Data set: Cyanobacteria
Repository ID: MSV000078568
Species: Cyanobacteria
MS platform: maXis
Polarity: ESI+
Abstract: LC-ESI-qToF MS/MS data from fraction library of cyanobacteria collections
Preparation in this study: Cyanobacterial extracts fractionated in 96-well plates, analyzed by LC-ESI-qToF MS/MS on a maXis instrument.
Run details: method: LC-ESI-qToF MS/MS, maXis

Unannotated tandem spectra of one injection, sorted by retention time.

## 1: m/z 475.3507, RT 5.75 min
134.0960	392
145.0974	458
175.1497	467
185.0345	467
190.0580	373
218.8976	430
242.9196	458
278.2420	467
278.2822	458
279.2592	383
289.1746	373
301.1774	476
306.2387	430
320.8526	467
336.1949	411
338.2702	999
339.3114	383
365.8726	392
411.1225	439
437.0575	476
437.1615	420
473.2714	654

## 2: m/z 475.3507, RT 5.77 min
109.0989	350
122.0711	538
149.0973	341
237.0181	461
238.1655	401
241.1358	393
266.1226	418
278.2537	751
301.1713	256
310.2678	376
316.6768	341
338.2698	999
349.1004	307
363.1382	333
377.1125	333
381.1508	359
405.1430	307
436.9781	401
443.3218	623
473.2711	230

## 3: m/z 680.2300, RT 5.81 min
197.0217	66
220.0963	66
243.2142	87
244.0063	63
258.0829	72
303.0812	66
321.0960	75
349.1784	69
386.1330	85
443.1312	89
444.1360	81
543.1155	68
568.9700	66
573.3702	69
583.1715	80
601.7418	77
617.9471	71
622.2543	68
625.2170	72
637.3843	68
668.9616	62
680.2305	999

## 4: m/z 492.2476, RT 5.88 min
159.1152	50
222.8997	44
233.1208	41
242.0729	47
341.1942	50
353.8689	52
359.1339	54
389.1814	42
396.9790	42
397.4749	42
398.3683	43
404.0054	47
410.1255	45
429.1161	44
434.1569	45
436.1707	63
442.1771	64
449.1691	41
461.8321	52
473.9688	42
490.7237	49
492.2465	999

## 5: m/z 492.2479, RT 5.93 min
105.0681	8
109.1029	8
179.1042	8
186.0969	9
220.1062	8
236.1299	8
288.9188	9
302.1754	8
303.0167	10
307.3666	8
335.1767	8
368.1406	13
383.1424	9
391.0277	12
408.5026	8
419.1775	8
420.1707	8
440.2205	8
457.2836	9
457.9009	9
457.9521	10
492.2472	999

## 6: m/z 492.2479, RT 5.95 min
156.9085	7
240.1012	7
269.0199	7
288.9199	13
301.1867	8
309.1769	7
316.0286	8
316.1808	7
350.1197	13
361.0300	9
364.1758	9
391.1945	8
391.6828	7
413.2473	8
427.1764	8
444.2208	9
449.1101	7
451.0356	8
460.2152	9
462.2703	7
485.1971	8
492.2482	999

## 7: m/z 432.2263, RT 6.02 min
148.0717	32
177.0830	31
221.0435	37
226.9576	33
235.1341	36
250.9322	32
276.0981	32
301.0729	31
302.9235	33
335.6582	36
336.1981	36
353.1208	33
375.1070	138
376.1145	63
381.2594	39
387.1896	35
399.2630	50
413.3007	30
420.2078	33
429.3209	44
430.2639	33
432.2259	999

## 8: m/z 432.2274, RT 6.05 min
226.9453	7
253.1130	6
375.1045	25
391.7348	5
395.3002	7
432.2289	999

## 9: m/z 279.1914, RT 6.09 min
125.0951	44
134.1030	42
145.0999	55
149.1315	44
153.0879	53
153.1297	48
162.9675	44
165.0654	54
165.9002	51
166.0899	54
167.1426	45
193.1632	43
198.9039	42
200.0593	61
201.9245	57
221.0916	45
229.1332	44
232.2197	51
277.1454	50
277.1768	135
277.2109	44
279.1938	999

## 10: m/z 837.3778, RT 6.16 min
175.0914	86
226.9431	81
227.0495	74
301.1833	86
375.1037	999
376.1051	140
377.1043	92
430.3335	83
430.4160	88
431.1656	802
432.1635	99
432.2219	109
434.1529	75
466.3000	85
638.6407	75
703.8869	85
754.0289	81
767.9428	86
768.9299	81
771.4761	86
825.8338	86
837.3851	265

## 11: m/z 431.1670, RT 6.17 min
155.0296	11
227.0535	29
371.2298	11
375.1057	999
376.1078	236
377.1133	61
429.2656	10
431.1685	167

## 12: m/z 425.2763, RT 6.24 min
157.0782	68
157.0982	68
191.0992	70
229.0755	68
251.2381	81
264.2684	72
268.9287	75
278.2237	98
288.9255	129
323.1953	68
331.2066	67
345.2433	152
356.2357	75
357.1341	70
357.7249	73
366.0054	70
367.2325	72
377.1625	70
379.2256	86
382.2588	85
385.1888	88
425.2772	999

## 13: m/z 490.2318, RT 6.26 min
147.1422	9
258.8986	10
261.2450	9
265.2981	9
288.9200	12
358.9151	11
373.1834	10
376.2697	9
396.7767	10
401.1671	10
406.1670	15
407.1640	9
409.1505	11
424.1852	9
438.1890	9
456.2583	9
459.2094	11
472.8990	10
482.5262	12
488.2963	11
488.3675	11
490.2324	999

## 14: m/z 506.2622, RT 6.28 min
126.1254	36
140.9176	39
165.0497	31
172.0574	38
248.1212	34
272.9320	31
278.2518	32
333.1974	31
352.2794	32
358.9229	32
365.6511	39
378.1138	32
416.2347	34
423.2977	34
441.2528	37
443.1237	36
450.4863	33
478.2512	33
491.2619	33
503.3608	33
504.2439	55
506.2625	999

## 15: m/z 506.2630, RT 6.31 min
166.0896	15
169.0448	12
187.0567	13
199.1000	12
301.1764	18
335.2351	11
373.6876	14
374.0609	11
381.2747	11
412.2607	12
440.1539	11
447.9089	11
448.7813	12
470.2929	11
474.2247	12
483.4057	11
495.2537	11
499.2972	11
503.7547	12
504.2505	14
504.3266	16
506.2651	999

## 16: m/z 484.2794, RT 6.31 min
119.0237	88
121.0628	111
136.0714	165
157.0228	92
164.0680	189
165.0804	88
170.1672	109
174.0553	107
200.0420	161
201.0341	109
217.1926	94
218.0573	277
220.0563	167
226.9565	98
230.0616	107
236.2077	109
436.2275	143
452.2540	999
453.2568	404
454.2516	229
455.2587	125
484.2834	251

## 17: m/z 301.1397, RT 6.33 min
72.8754	87
117.0666	78
145.0996	64
173.0955	81
177.0935	78
182.9875	85
186.1486	74
189.0109	85
190.0412	74
195.1207	96
213.1627	78
215.0331	74
238.1683	96
238.9553	71
246.9718	89
248.1901	78
253.1376	67
253.2991	106
259.2799	76
279.0459	67
286.1425	83
301.1379	999

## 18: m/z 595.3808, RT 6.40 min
139.1138	24
185.1158	23
224.0964	25
243.1213	24
246.0567	20
257.1281	26
263.1472	20
268.2245	25
295.1727	21
301.1476	25
354.2667	25
391.2347	22
447.0967	22
451.8021	21
464.2964	22
469.2439	31
492.8127	23
509.2719	52
586.2969	27
592.3285	22
593.2558	28
595.3804	999

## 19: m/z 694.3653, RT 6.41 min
157.1009	31
226.9551	30
345.1780	30
348.2088	35
360.1237	35
377.2635	39
381.1878	64
382.2906	32
471.0452	31
475.2318	36
480.2408	32
481.2541	36
482.2126	106
483.2145	67
550.2924	31
577.2960	47
578.2755	42
595.2953	41
622.3594	32
692.2559	31
692.3292	30
694.3663	999

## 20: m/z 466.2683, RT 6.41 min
123.1171	87
149.8226	70
166.0810	84
167.0661	78
185.1266	82
195.1350	93
215.0336	82
223.1469	84
280.0515	84
302.9135	119
329.1847	101
332.8603	72
373.1537	78
434.2077	80
440.1589	72
445.0331	80
449.2756	99
463.2964	165
463.7838	93
464.3036	89
464.3946	72
466.2701	999

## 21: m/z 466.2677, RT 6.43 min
137.0736	35
196.0895	33
213.0286	46
232.0585	34
259.9150	39
260.0851	35
264.9224	39
269.2323	46
288.1292	41
302.1409	36
307.1191	40
331.9307	34
333.0631	45
387.2433	39
417.2304	39
419.1760	37
420.8280	43
436.1294	40
436.2251	63
447.3068	41
464.2962	53
466.2669	999

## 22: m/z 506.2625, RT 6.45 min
111.0366	151
139.0712	154
141.0546	129
159.0750	129
171.0589	115
200.1010	126
204.9930	140
226.9474	112
232.0977	126
259.1229	104
287.1399	123
311.1469	109
327.1538	118
345.2097	115
353.8276	101
371.1561	104
381.1774	112
392.8654	115
421.2173	157
438.2307	115
447.1263	120
506.2630	999

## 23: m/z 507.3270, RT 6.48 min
119.0823	43
127.0345	37
160.9608	40
200.0981	44
249.0436	43
260.1491	43
300.1201	38
326.9594	56
381.1812	45
402.8579	39
410.7785	44
415.2037	43
423.8546	53
438.2681	48
444.1043	47
444.2218	45
476.7720	43
483.2128	37
490.2518	39
499.2523	48
505.1938	38
507.3253	999

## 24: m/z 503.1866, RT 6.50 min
156.0371	97
186.0915	97
195.0901	102
227.0501	106
239.1214	104
259.1133	99
297.8969	106
299.0678	310
315.9366	109
331.8762	94
333.6625	94
353.1017	94
376.0034	132
377.1119	99
428.8358	97
435.2595	151
447.1253	999
448.1295	298
449.1238	165
486.7372	97
501.3395	111
503.1852	231

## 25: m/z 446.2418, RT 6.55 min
177.1094	18
199.0241	16
212.0403	22
229.1959	22
233.9390	26
286.8939	19
288.1291	17
295.1447	18
295.2439	20
321.2407	17
362.1428	20
374.1994	19
381.2086	18
394.2461	49
400.1501	18
426.2686	20
427.2711	21
427.3528	17
428.2776	30
443.2871	21
444.3192	29
446.2425	999

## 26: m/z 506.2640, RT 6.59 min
447.1258	20
448.1279	8
504.1957	9
506.2654	999

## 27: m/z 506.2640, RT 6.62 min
299.0728	6
300.0715	5
447.1269	79
448.1311	47
449.1308	13
503.1887	14
504.1939	11
506.2673	999

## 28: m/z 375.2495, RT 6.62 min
127.0418	113
167.0278	60
211.0307	70
226.9244	59
248.1409	78
260.1984	60
302.2804	69
314.8809	82
330.2369	62
341.1882	62
345.0299	60
348.1871	57
356.8908	59
365.1731	59
375.2492	999

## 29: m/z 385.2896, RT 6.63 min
171.8023	49
195.2466	65
215.1186	50
269.1581	52
274.1247	62
292.9035	58
307.2353	56
314.8844	52
351.1870	50
359.2259	61
367.1994	63
383.2770	54
385.2935	999

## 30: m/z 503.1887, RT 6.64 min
227.0505	13
299.0721	89
300.0751	18
447.1257	999
448.1309	196
449.1345	30
503.1872	309
